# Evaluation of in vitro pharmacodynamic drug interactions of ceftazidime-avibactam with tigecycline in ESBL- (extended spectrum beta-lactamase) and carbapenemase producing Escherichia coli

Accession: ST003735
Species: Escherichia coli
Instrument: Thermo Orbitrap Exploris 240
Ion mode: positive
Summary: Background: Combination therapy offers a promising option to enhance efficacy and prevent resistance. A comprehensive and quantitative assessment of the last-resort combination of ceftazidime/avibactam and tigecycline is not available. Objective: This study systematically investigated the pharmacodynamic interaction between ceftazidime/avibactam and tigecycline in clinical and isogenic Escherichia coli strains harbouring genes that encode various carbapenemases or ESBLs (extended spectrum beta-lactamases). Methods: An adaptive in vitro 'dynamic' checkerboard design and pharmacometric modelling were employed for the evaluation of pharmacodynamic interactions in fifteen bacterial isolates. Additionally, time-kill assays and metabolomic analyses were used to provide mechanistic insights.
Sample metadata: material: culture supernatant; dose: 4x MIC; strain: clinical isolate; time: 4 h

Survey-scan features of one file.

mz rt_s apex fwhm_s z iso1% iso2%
311.1598 253 9.8e5 14 - - -
596.3281 253 8.9e5 9 - - -
458.3051 253 8.1e5 20 - - -
623.3835 254 3.6e6 13 - - -
583.3917 254 1.4e6 9 1 54 -
416.2155 254 1.4e6 11 - - -
656.3649 254 8.2e5 16 1 61 -
229.1678 255 2.6e6 15 - - -
231.1546 255 1.2e6 16 - - -
467.2972 255 9.5e5 9 - - -
267.1102 255 7.3e5 15 - - -
74.0711 256 6.0e6 6 - - -
229.1656 256 4.0e6 19 - - -
270.1810 257 8.0e5 25 - - -
587.3866 258 1.4e6 8 - - -
432.1892 258 1.2e6 13 - - -
558.3125 258 1.1e6 8 - - -
624.3858 258 8.8e5 11 - - -
183.1490 258 2.2e6 25 - - -
251.1365 258 2.1e6 15 - - -
543.3602 258 1.3e6 7 - - -
669.3961 258 1.3e6 10 1 42 -
578.3210 258 1.3e6 42 - - -
561.3001 258 9.2e5 18 - - -
132.0984 258 6.0e5 19 - - -
686.3598 258 5.7e5 12 - - -
429.2705 259 6.4e5 19 - - -
229.1062 260 3.9e6 17 1 12 -
229.1729 260 1.5e6 10 - - -
607.3805 260 1.0e6 11 - - -
230.1480 260 6.3e5 14 - - -
214.1186 261 2.2e6 12 - - -
562.3263 261 9.2e5 11 - - -
229.1830 261 7.0e5 22 - - -
574.3808 261 6.2e5 11 - - -
265.1459 261 6.1e5 15 - - -
539.3182 262 6.7e6 24 1 35 -
492.2787 262 1.1e6 16 - - -
701.4432 262 9.7e5 23 - - -
657.4171 262 6.1e5 16 - - -
